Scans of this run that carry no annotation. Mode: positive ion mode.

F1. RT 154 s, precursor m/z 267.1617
m/z (Th)|Height
103.055|0.194
107.061|0.224
123.116|0.179
128.065|0.194
128.999|0.172
130.070|0.187
131.087|0.246
139.079|0.224
141.093|0.172
147.117|0.179
166.964|0.187
183.107|0.201
189.130|0.239
190.997|0.201
191.105|0.172
205.089|0.187
207.098|0.582
208.106|0.201
213.112|0.269
221.117|0.172
231.126|0.403
234.088|0.261
249.113|1.000
249.151|0.276
250.110|0.179
251.133|0.328
265.105|0.403
265.142|0.657

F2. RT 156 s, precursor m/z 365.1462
m/z (Th)|Height
124.079|0.889
138.063|0.740
144.097|0.778
155.113|0.852
167.066|0.815
171.157|0.704
173.113|0.778
203.091|0.852
207.057|0.704
216.968|0.778
226.127|0.852
291.194|0.963
309.145|0.740
311.187|0.667
313.115|0.704
324.997|1.000
363.149|0.852
363.197|0.481

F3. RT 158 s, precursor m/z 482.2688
m/z (Th)|Height
91.052|0.241
137.059|0.241
154.028|0.287
162.988|0.230
181.051|0.264
206.077|0.218
216.103|0.264
235.087|0.218
249.115|0.402
265.137|0.241
267.154|0.391
288.959|0.253
297.111|0.471
298.105|0.264
310.128|0.218
393.213|0.322
421.882|0.218
480.241|0.207
482.266|1.000

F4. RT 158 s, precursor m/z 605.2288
m/z (Th)|Height
148.061|0.396
167.074|0.438
203.120|0.396
211.096|0.521
236.094|0.458
249.108|1.000
250.117|0.438
251.126|0.709
254.138|0.396
261.175|0.458
267.155|0.354
285.912|0.458
293.141|0.500
307.153|0.458
323.143|0.542
337.134|0.375
339.250|0.438
365.131|0.896
381.223|0.396
383.116|0.521
481.255|0.458
495.154|0.458
510.121|0.396
517.051|0.438
587.331|0.687
600.335|0.521
602.709|0.479
603.196|0.563

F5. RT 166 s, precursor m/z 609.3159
m/z (Th)|Height
129.055|0.085
147.068|0.093
150.064|0.097
153.017|0.081
175.099|0.097
177.055|0.169
200.107|0.081
206.057|0.097
245.035|0.085
267.159|0.212
291.114|0.097
301.062|0.148
303.086|0.424
304.096|0.153
305.069|0.093
305.159|0.085
329.103|0.089
333.096|0.093
337.097|0.093
346.091|0.093
366.143|0.093
368.135|0.085
371.132|0.089
413.122|0.123
447.143|0.085
463.946|0.089
591.349|0.127
609.309|1.000

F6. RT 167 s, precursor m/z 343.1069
m/z (Th)|Height
97.063|0.049
99.042|0.098
123.011|0.082
123.042|0.051
125.093|0.051
127.040|0.051
137.060|0.078
140.115|0.053
155.069|0.082
161.065|0.053
163.076|0.342
164.080|0.078
175.072|0.078
181.049|1.000
182.057|0.055
183.061|0.055
185.118|0.149
197.121|0.060
199.059|0.146
225.110|0.075
235.139|0.051
253.169|0.053
291.206|0.062
324.144|0.082
325.091|0.188
327.287|0.058
341.153|0.078
341.191|0.100

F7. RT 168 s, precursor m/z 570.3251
m/z (Th)|Height
103.057|0.242
107.086|0.232
186.122|0.232
187.029|0.253
209.114|0.211
219.102|0.179
225.114|0.211
240.122|0.221
249.121|0.211
267.124|0.179
267.157|0.558
271.099|0.200
285.240|0.211
289.142|0.200
297.168|0.221
349.688|0.284
361.161|0.421
370.236|0.253
374.202|0.263
381.145|0.232
389.093|0.232
389.175|0.200
401.178|0.221
511.330|0.211
514.788|0.232
553.261|0.211
568.202|0.200
570.319|1.000

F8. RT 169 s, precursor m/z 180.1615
m/z (Th)|Height
99.046|0.078
101.099|0.082
105.036|0.118
107.071|0.549
108.074|0.086
119.050|0.133
123.047|0.102
125.093|0.086
141.137|0.075
145.122|0.086
146.036|0.082
146.808|0.090
147.045|0.149
147.081|0.078
151.067|0.086
153.056|0.082
159.974|0.086
160.072|0.078
161.060|0.133
162.058|0.075
163.074|0.078
163.134|1.000
164.138|0.149
165.058|0.075
165.170|0.098
167.059|0.090
171.027|0.098
171.071|0.125

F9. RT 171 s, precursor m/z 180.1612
m/z (Th)|Height
97.972|0.060
101.097|0.168
102.099|0.050
107.071|0.579
108.074|0.082
111.011|0.050
119.048|0.125
119.092|0.058
123.047|0.053
123.085|0.058
132.061|0.053
133.063|0.067
137.023|0.050
137.963|0.058
140.054|0.058
145.021|0.053
145.121|0.053
147.045|0.106
149.009|0.055
151.037|0.050
151.071|0.050
154.073|0.108
159.967|0.091
160.076|0.060
161.061|0.096
162.063|0.079
163.133|1.000
169.038|0.072

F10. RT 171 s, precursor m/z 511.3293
m/z (Th)|Height
107.085|0.053
108.024|0.061
119.084|0.081
129.022|0.075
149.050|0.061
152.060|0.061
152.107|0.056
163.084|0.067
169.095|0.061
175.083|0.075
181.054|0.069
193.058|0.053
193.083|0.053
246.067|0.061
249.142|0.072
265.135|0.056
265.164|0.058
267.156|1.000
268.159|0.203
306.066|0.067
337.132|0.056
339.151|0.061
341.131|0.067
347.179|0.131
351.147|0.061
456.482|0.061
465.236|0.056
467.257|0.072

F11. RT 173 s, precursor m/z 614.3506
m/z (Th)|Height
114.054|0.197
133.089|0.179
135.043|0.188
177.052|0.330
226.180|0.179
227.024|0.188
254.138|0.179
267.175|0.232
278.043|0.188
303.085|0.679
304.098|0.384
305.095|0.179
309.162|0.188
310.173|0.179
357.152|0.214
369.225|0.188
391.174|0.206
406.098|0.206
427.144|0.277
431.141|0.223
435.150|0.259
451.143|0.188
465.134|0.206
466.139|0.188
471.142|0.179
558.016|0.197
599.239|0.197
614.346|1.000

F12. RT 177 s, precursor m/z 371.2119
m/z (Th)|Height
95.085|0.087
102.070|0.075
105.071|0.119
107.086|0.107
109.101|0.125
123.044|0.137
128.030|0.081
133.102|0.606
134.104|0.212
137.097|0.352
149.131|0.149
163.149|0.116
185.117|0.176
191.142|1.000
192.148|0.242
193.159|0.119
195.102|0.158
209.154|0.316
210.151|0.107
211.169|0.263
291.140|0.081
333.170|0.090
333.202|0.102
368.210|0.087
369.149|0.099
369.187|0.096
369.224|0.487
369.349|0.099

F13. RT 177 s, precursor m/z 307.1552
m/z (Th)|Height
97.061|0.061
99.050|0.070
103.043|0.070
123.118|0.058
129.038|0.067
159.065|0.085
162.914|0.058
185.130|0.067
188.020|0.058
215.110|0.073
221.120|0.061
225.105|0.064
227.066|0.067
236.088|0.061
252.082|0.088
255.916|0.064
265.100|0.055
265.129|0.061
289.157|0.079
291.165|0.049
300.774|0.061
305.097|0.067
305.133|0.140
305.176|0.094
305.204|0.064
307.152|1.000

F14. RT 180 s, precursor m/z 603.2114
m/z (Th)|Height
133.029|0.080
133.105|0.070
167.072|0.070
191.068|0.067
197.081|0.086
202.058|0.089
207.097|0.067
209.049|0.118
226.118|0.076
227.059|0.105
229.090|0.076
240.156|0.067
245.072|0.283
249.055|0.073
263.080|0.137
263.129|0.086
270.985|0.070
279.112|0.067
401.159|0.089
413.217|0.070
415.163|0.261
416.165|0.156
417.158|0.067
450.158|0.067
492.296|0.070
511.721|0.089
600.724|0.089
603.205|1.000

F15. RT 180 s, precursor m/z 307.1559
m/z (Th)|Height
95.047|0.054
97.040|0.065
112.993|0.068
121.033|0.057
147.030|0.057
148.090|0.062
151.113|0.065
169.118|0.071
175.112|0.068
181.060|0.057
191.111|0.074
198.090|0.057
205.162|0.054
215.971|0.054
222.150|0.065
234.155|0.057
245.071|0.054
246.074|0.054
248.086|0.054
263.080|0.051
273.179|0.054
289.111|0.057
289.147|0.060
305.137|0.276
307.152|1.000

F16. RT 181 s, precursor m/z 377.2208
m/z (Th)|Height
96.092|0.059
97.100|0.103
107.086|0.054
125.096|0.157
135.085|0.074
136.085|0.054
158.985|0.074
171.103|0.774
172.103|0.186
181.124|0.056
189.112|1.000
190.114|0.118
191.115|0.076
194.165|0.059
195.102|0.054
199.079|0.056
206.137|0.054
281.145|0.056
291.085|0.056
303.127|0.066
305.180|0.074
323.100|0.061
324.294|0.064
343.211|0.083
349.179|0.056
357.125|0.093
374.140|0.064
375.185|0.189

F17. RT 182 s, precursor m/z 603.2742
m/z (Th)|Height
131.049|0.091
138.063|0.077
139.077|0.077
141.096|0.105
153.018|0.077
164.999|0.074
171.033|0.105
181.050|0.084
191.040|0.116
205.095|0.088
209.048|0.225
219.097|0.084
227.063|0.583
245.071|0.575
255.096|0.074
263.081|0.312
269.155|0.088
278.040|0.081
286.279|0.081
356.138|0.091
415.164|1.000
416.169|0.358
433.172|0.165
434.169|0.091
437.093|0.081
497.971|0.077
507.130|0.077
597.845|0.077

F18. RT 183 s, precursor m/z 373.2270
m/z (Th)|Height
103.069|0.054
109.102|0.083
111.073|0.056
119.087|0.176
129.071|0.056
134.937|0.054
135.117|0.296
137.097|0.073
138.103|0.088
147.028|0.056
152.129|0.061
154.136|0.054
175.148|0.181
179.070|0.064
185.119|0.054
193.159|0.352
209.151|0.071
210.121|0.059
211.170|1.000
212.174|0.071
231.126|0.068
241.127|0.071
247.173|0.056
303.730|0.064
305.207|0.061
309.043|0.066
319.180|0.059
363.098|0.064

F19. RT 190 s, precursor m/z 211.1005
m/z (Th)|Height
105.034|0.449
106.037|0.044
149.061|1.000
150.064|0.104

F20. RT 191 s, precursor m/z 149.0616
m/z (Th)|Height
105.033|0.282
106.037|0.050
107.040|0.026
137.035|0.031
149.060|1.000

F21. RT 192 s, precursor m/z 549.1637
m/z (Th)|Height
95.049|0.072
114.061|0.085
147.028|0.069
153.057|0.066
195.105|0.072
207.103|0.075
217.074|0.072
217.132|0.072
233.077|0.118
240.137|0.082
279.178|0.075
283.099|0.069
285.062|0.072
312.049|0.069
315.116|0.069
337.105|0.374
337.160|0.079
337.199|0.102
338.104|0.174
339.176|0.072
345.108|0.069
389.120|0.069
442.103|0.082
493.271|0.069
513.332|0.069
527.487|0.095
528.332|0.075
549.157|1.000

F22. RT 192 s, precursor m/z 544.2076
m/z (Th)|Height
101.064|0.071
111.043|0.071
133.086|0.128
135.080|0.081
145.046|0.071
153.053|0.155
154.060|0.077
160.991|0.074
181.050|1.000
182.051|0.135
185.079|0.246
199.062|0.205
205.130|0.071
227.093|0.074
233.074|0.098
302.086|0.071
319.141|0.077
325.097|0.125
335.187|0.118
337.107|0.192
343.104|0.286
344.103|0.222
415.274|0.071
498.507|0.081
507.954|0.077
526.993|0.091
527.276|0.077
541.168|0.074

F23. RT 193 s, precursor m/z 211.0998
m/z (Th)|Height
105.035|0.381
106.037|0.036
149.060|1.000
150.064|0.116

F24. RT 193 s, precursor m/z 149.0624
m/z (Th)|Height
105.034|0.452
106.036|0.030
110.004|0.028
130.008|0.027
132.002|0.023
138.014|0.027
142.087|0.028
147.066|0.033
147.116|0.046
149.060|1.000

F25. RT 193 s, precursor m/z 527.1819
m/z (Th)|Height
108.015|0.072
110.035|0.072
111.051|0.065
123.045|0.098
139.041|0.078
153.056|0.114
154.057|0.065
156.080|0.068
165.129|0.072
172.084|0.078
179.094|0.075
181.052|1.000
182.052|0.107
185.081|0.163
199.063|0.127
206.163|0.065
215.107|0.075
233.090|0.085
241.073|0.121
325.093|0.124
333.038|0.068
335.179|0.065
343.104|0.423
343.186|0.081
344.105|0.094
396.227|0.068
525.199|0.104
525.265|0.107

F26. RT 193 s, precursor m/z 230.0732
m/z (Th)|Height
95.083|0.086
97.101|0.076
105.035|0.425
109.103|0.072
128.958|0.086
148.970|0.068
149.060|1.000
150.064|0.068
151.071|0.072
165.163|0.068
175.093|0.068
181.052|0.068
185.022|0.079
193.123|0.068
193.157|0.072
195.144|0.094
211.096|0.586
211.174|0.058
212.071|0.072
212.104|0.072
212.172|0.086
228.160|0.076
230.075|0.079

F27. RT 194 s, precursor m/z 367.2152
m/z (Th)|Height
135.076|0.082
145.065|0.075
145.093|0.075
147.114|0.082
151.105|0.079
156.105|0.090
185.125|0.072
199.079|0.075
208.104|0.072
223.129|0.072
233.152|0.082
234.128|0.086
249.106|0.079
251.125|0.215
252.145|0.072
265.143|0.104
267.159|0.082
269.184|0.075
282.083|0.075
291.151|0.097
293.134|0.108
309.165|0.151
311.141|0.097
331.191|0.129
346.109|0.086
365.137|1.000
365.189|0.358
367.210|0.893

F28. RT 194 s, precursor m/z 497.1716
m/z (Th)|Height
120.090|0.080
125.061|0.113
145.029|0.080
151.039|1.000
152.042|0.193
153.054|0.134
169.047|0.077
174.024|0.074
185.083|0.294
189.058|0.071
261.130|0.071
284.178|0.068
295.082|0.113
296.083|0.068
297.146|0.107
303.307|0.074
311.109|0.101
313.090|0.318
314.091|0.119
329.182|0.077
397.736|0.080
400.286|0.107
416.156|0.068
423.255|0.068
457.170|0.068
494.769|0.110
495.222|0.074
495.279|0.071

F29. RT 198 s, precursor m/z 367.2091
m/z (Th)|Height
109.103|0.062
123.056|0.075
147.040|0.069
165.068|0.062
169.090|0.081
190.081|0.078
192.917|0.075
193.097|0.081
199.068|0.065
205.128|0.075
206.080|0.065
215.104|0.065
221.126|0.084
223.138|0.065
251.125|0.150
252.137|0.065
265.136|0.065
291.133|0.065
291.159|0.143
309.033|0.078
309.162|0.112
331.243|0.072
332.223|0.081
349.164|0.075
365.136|1.000
365.190|0.315
365.232|0.100
367.209|0.810

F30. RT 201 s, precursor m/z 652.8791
m/z (Th)|Height
133.087|0.168
135.103|0.084
177.055|0.091
239.149|0.091
280.149|0.084
287.147|0.091
323.146|0.101
332.197|0.091
336.186|0.140
347.077|0.297
367.212|0.087
393.202|0.210
393.228|0.105
438.248|0.105
481.261|0.108
497.598|0.084
525.294|0.094
549.133|0.087
626.209|0.084
633.390|0.101
633.880|0.143
639.303|0.119
642.876|0.101
643.366|0.098
644.361|0.273
650.395|0.287
650.905|0.147
652.875|1.000

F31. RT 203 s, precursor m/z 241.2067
m/z (Th)|Height
95.085|0.076
104.015|0.068
111.043|0.059
123.080|0.059
123.120|0.079
139.108|0.059
155.041|0.065
158.101|0.079
161.090|0.062
181.118|0.059
183.104|0.059
191.052|0.068
201.113|0.174
203.131|0.065
209.152|0.118
213.100|0.062
218.097|0.074
221.070|0.059
221.119|0.059
221.158|0.059
222.148|0.132
223.102|0.062
223.142|0.062
224.105|0.059
225.112|0.103
225.148|0.065
239.130|0.062
241.205|1.000

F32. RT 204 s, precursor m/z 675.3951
m/z (Th)|Height
133.086|0.319
139.075|0.170
151.038|0.525
153.089|0.177
181.049|0.652
182.053|0.255
205.125|0.177
209.082|0.177
291.167|0.177
303.089|0.213
331.157|0.241
337.214|0.177
343.106|0.645
345.113|0.184
349.182|0.206
351.061|0.177
361.130|0.184
365.133|0.276
377.123|0.177
435.241|0.184
437.241|0.390
481.264|0.255
655.392|0.198
663.890|0.390
664.407|0.198
672.408|0.610
672.912|0.681
675.386|1.000

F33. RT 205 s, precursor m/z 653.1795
m/z (Th)|Height
105.069|0.105
127.037|0.262
131.162|0.089
133.087|0.109
142.061|0.097
145.051|0.258
155.063|0.101
197.076|0.097
250.126|0.093
271.078|0.113
289.093|0.125
294.176|0.109
310.204|0.109
321.087|0.113
327.206|0.113
332.052|0.452
333.057|0.161
336.698|0.093
337.104|0.190
338.700|0.101
347.077|1.000
348.081|0.194
367.212|0.101
393.211|0.133
445.932|0.113
536.327|0.093
600.660|0.093
651.391|0.129

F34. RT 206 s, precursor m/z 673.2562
m/z (Th)|Height
116.963|0.061
119.053|0.056
133.087|0.192
140.080|0.068
151.039|0.088
152.041|0.095
153.052|0.071
156.073|0.056
174.069|0.056
177.056|0.066
177.118|0.097
181.050|1.000
182.059|0.092
199.061|0.073
199.085|0.056
243.120|0.056
313.098|0.092
317.195|0.063
325.092|0.071
331.161|0.068
343.101|0.246
343.152|0.088
344.105|0.161
349.170|0.078
353.210|0.102
365.124|0.073
459.277|0.063
666.365|0.080

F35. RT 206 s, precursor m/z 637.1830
m/z (Th)|Height
146.051|0.079
169.020|0.073
186.127|0.070
208.137|0.079
210.150|0.064
264.113|0.070
273.026|0.073
291.170|0.064
295.159|0.127
295.204|0.067
300.182|0.073
301.034|0.070
316.002|0.070
316.057|1.000
316.126|0.079
317.059|0.170
331.082|0.585
332.085|0.273
333.086|0.158
338.112|0.079
373.095|0.100
514.125|0.064
526.811|0.073
605.675|0.076
608.355|0.070
635.053|0.064
635.323|0.067
637.175|0.433

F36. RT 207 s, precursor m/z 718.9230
m/z (Th)|Height
95.049|0.150
113.062|0.113
133.086|0.361
181.048|0.263
223.105|0.119
239.146|0.124
241.143|0.119
249.165|0.119
267.078|0.119
297.158|0.134
305.160|0.160
319.191|0.124
337.114|0.165
349.187|0.222
365.142|0.129
378.352|0.129
393.211|0.237
405.137|0.129
419.231|0.129
481.266|0.150
559.285|0.119
595.235|0.134
708.893|0.119
710.395|0.227
710.903|0.206
716.432|0.531
716.942|0.933
718.913|1.000

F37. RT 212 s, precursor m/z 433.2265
m/z (Th)|Height
107.049|0.490
121.067|0.165
122.040|0.103
131.049|0.115
133.067|0.165
145.068|0.134
147.081|0.100
187.112|0.207
189.126|0.203
203.070|0.103
213.126|0.241
227.126|0.123
228.020|0.100
243.101|0.107
256.126|0.100
265.103|0.107
282.083|0.119
285.147|0.134
307.169|1.000
308.169|0.195
349.177|0.249
350.175|0.103
361.179|0.379
379.182|0.107
380.193|0.126
416.202|0.111
417.228|0.188
431.214|0.192

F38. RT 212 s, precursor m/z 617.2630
m/z (Th)|Height
105.071|0.528
142.082|0.667
149.057|0.694
196.134|0.556
201.093|0.583
241.078|0.611
262.056|0.556
307.166|0.694
308.202|0.583
329.947|0.667
349.874|0.667
351.218|1.000
355.141|0.639
363.219|0.639
365.140|0.750
365.717|0.667
389.159|0.889
392.224|0.833
397.217|0.611
421.698|0.611
441.172|0.556
507.148|0.611
512.301|0.583
529.237|0.639
561.205|0.556
589.917|0.722
598.402|0.583
614.742|0.556

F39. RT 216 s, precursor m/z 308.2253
m/z (Th)|Height
109.051|0.071
122.059|0.242
123.079|0.061
134.063|0.077
136.076|0.064
137.056|0.077
137.082|0.131
145.110|0.064
146.070|0.067
147.112|0.067
165.088|0.081
169.041|0.094
183.096|0.077
197.048|0.074
201.087|0.067
215.157|0.071
243.759|0.067
252.205|0.094
252.231|0.081
255.160|0.088
263.022|0.067
270.131|0.077
275.202|0.074
290.221|0.067
293.173|0.071
306.149|0.091
306.205|0.067
308.221|1.000

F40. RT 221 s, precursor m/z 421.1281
m/z (Th)|Height
173.060|0.055
178.063|0.048
191.025|0.044
201.093|0.042
202.068|0.042
205.088|0.148
208.052|0.042
209.082|0.062
217.084|0.060
221.116|0.049
222.056|1.000
223.059|0.056
223.127|0.060
236.094|0.081
240.067|0.046
254.059|0.053
259.100|0.053
265.102|0.060
266.103|0.071
321.128|0.067
323.114|0.042
383.146|0.078
385.192|0.046
387.191|0.074
401.215|0.060
403.238|0.055
418.234|0.055
419.236|0.069

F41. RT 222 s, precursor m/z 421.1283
m/z (Th)|Height
107.085|0.038
123.041|0.035
127.075|0.040
143.111|0.045
163.084|0.042
167.073|0.042
173.061|0.042
206.094|0.035
222.056|1.000
223.060|0.164
223.129|0.035
224.055|0.099
232.158|0.040
240.069|0.137
241.106|0.042
253.138|0.050
275.137|0.035
276.174|0.040
277.119|0.035
285.173|0.037
320.147|0.038
323.100|0.043
343.146|0.038
351.121|0.047
401.233|0.045
402.234|0.037
406.250|0.052
419.239|0.092

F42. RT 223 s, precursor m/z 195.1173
m/z (Th)|Height
95.010|0.044
107.055|0.044
115.999|0.047
125.041|0.054
125.093|0.052
133.104|0.044
137.035|0.047
137.100|0.049
139.050|0.047
147.011|0.059
149.141|0.112
150.049|0.049
151.079|0.044
151.118|0.049
159.114|0.059
163.040|0.035
164.048|0.054
167.079|0.044
171.042|0.063
177.105|0.094
193.097|0.044
193.153|0.047
195.114|1.000

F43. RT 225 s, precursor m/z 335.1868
m/z (Th)|Height
120.084|0.070
135.117|0.074
150.066|0.123
159.082|0.081
166.085|0.119
181.087|0.070
187.132|0.081
190.130|0.070
195.080|0.074
201.124|0.088
208.065|0.070
212.992|0.070
217.081|0.077
232.179|0.077
233.225|0.091
240.054|0.070
241.143|0.074
245.074|0.084
263.142|0.077
272.161|0.133
278.090|0.070
281.157|0.070
295.238|0.074
301.181|0.077
323.118|0.074
333.162|0.130
333.206|0.130
335.184|1.000

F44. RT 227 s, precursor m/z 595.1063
m/z (Th)|Height
95.049|0.087
158.977|0.190
162.073|0.068
167.069|0.062
175.096|0.070
176.042|0.117
179.108|0.068
194.046|0.070
245.136|0.060
271.165|0.068
297.055|1.000
298.059|0.390
299.055|0.843
300.055|0.222
301.055|0.089
342.104|0.068
346.080|0.065
353.169|0.076
365.133|0.081
365.192|0.068
366.143|0.070
415.236|0.100
417.160|0.079
456.134|0.065
530.670|0.070
580.327|0.062
593.292|0.065
593.325|0.092

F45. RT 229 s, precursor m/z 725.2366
m/z (Th)|Height
97.067|0.049
170.993|0.044
177.094|0.046
255.163|0.051
313.034|0.049
328.067|0.086
335.193|0.046
340.103|0.057
343.082|0.112
346.075|0.049
361.091|0.200
371.077|0.087
372.080|0.072
374.065|0.048
386.103|0.061
389.087|0.962
390.090|0.198
391.089|0.055
403.116|0.046
404.112|0.143
413.100|0.049
414.223|0.048
417.240|0.057
419.135|1.000
420.137|0.224
463.270|0.048
572.685|0.049
608.348|0.051

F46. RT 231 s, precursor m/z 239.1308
m/z (Th)|Height
91.054|0.037
95.083|0.041
105.033|0.430
107.032|0.045
123.047|0.086
123.116|0.039
131.085|0.053
147.146|0.055
151.110|0.037
163.076|1.000
164.079|0.259
165.081|0.037
173.021|0.047
177.975|0.039
181.081|0.041
195.024|0.041
199.049|0.047
217.068|0.041
217.106|0.051
223.094|0.039
223.138|0.037

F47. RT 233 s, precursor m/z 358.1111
m/z (Th)|Height
102.090|0.060
105.034|0.066
116.104|0.060
120.086|0.063
125.015|0.073
129.044|0.091
139.093|0.063
152.026|0.069
154.025|0.063
163.074|0.263
173.100|0.063
189.993|0.069
195.972|0.073
213.988|0.139
225.132|0.079
226.115|0.066
243.098|0.069
263.041|0.063
267.165|0.069
292.162|0.063
300.066|0.091
302.061|0.103
303.196|0.103
305.200|0.069
309.115|0.079
311.053|0.063
322.182|0.073
358.108|1.000

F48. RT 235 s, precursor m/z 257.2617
m/z (Th)|Height
97.066|0.083
105.034|0.399
106.039|0.104
113.099|0.057
117.091|0.080
125.129|0.062
131.115|0.057
135.117|0.057
138.962|0.065
139.114|0.086
163.076|1.000
164.079|0.128
165.083|0.062
173.134|0.057
178.158|0.057
179.099|0.057
181.162|0.071
184.152|0.062
187.162|0.068
189.123|0.080
212.199|0.152
231.994|0.062
234.030|0.074
234.097|0.080
241.130|0.060
255.045|0.071

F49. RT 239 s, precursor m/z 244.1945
m/z (Th)|Height
95.051|0.050
95.084|0.053
99.099|0.050
105.034|0.127
115.112|0.053
138.129|0.055
142.130|0.055
159.072|0.053
163.149|0.079
165.076|0.053
165.135|0.065
179.147|0.055
180.176|0.179
181.158|0.148
182.164|0.057
187.075|0.053
190.138|0.057
191.059|0.072
199.187|0.055
208.169|0.187
209.116|0.055
209.153|0.105
226.181|1.000
227.116|0.055
227.182|0.089
228.190|0.081
229.138|0.053
242.098|0.065

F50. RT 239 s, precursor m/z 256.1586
m/z (Th)|Height
105.034|0.236
106.037|0.106
143.070|0.031
163.076|1.000
164.080|0.099
188.077|0.032
239.125|0.035

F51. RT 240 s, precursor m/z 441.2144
m/z (Th)|Height
113.063|0.034
117.092|0.089
121.044|0.033
133.096|0.036
144.082|0.036
175.105|0.038
175.134|0.058
176.139|0.047
195.085|0.038
198.079|0.038
210.078|0.034
211.094|0.063
215.025|0.036
219.120|0.039
231.137|0.039
246.074|0.033
250.179|0.033
261.115|0.047
268.132|0.038
311.118|0.036
320.656|0.036
367.177|0.034
425.313|0.124
426.310|0.034
438.287|0.049
439.191|0.042
439.230|0.083
441.209|1.000

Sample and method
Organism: Homo sapiens
Instrument: maXis
Study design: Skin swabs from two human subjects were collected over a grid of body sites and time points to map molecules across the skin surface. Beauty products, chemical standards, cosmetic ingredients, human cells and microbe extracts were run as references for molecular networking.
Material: skin swab
Study: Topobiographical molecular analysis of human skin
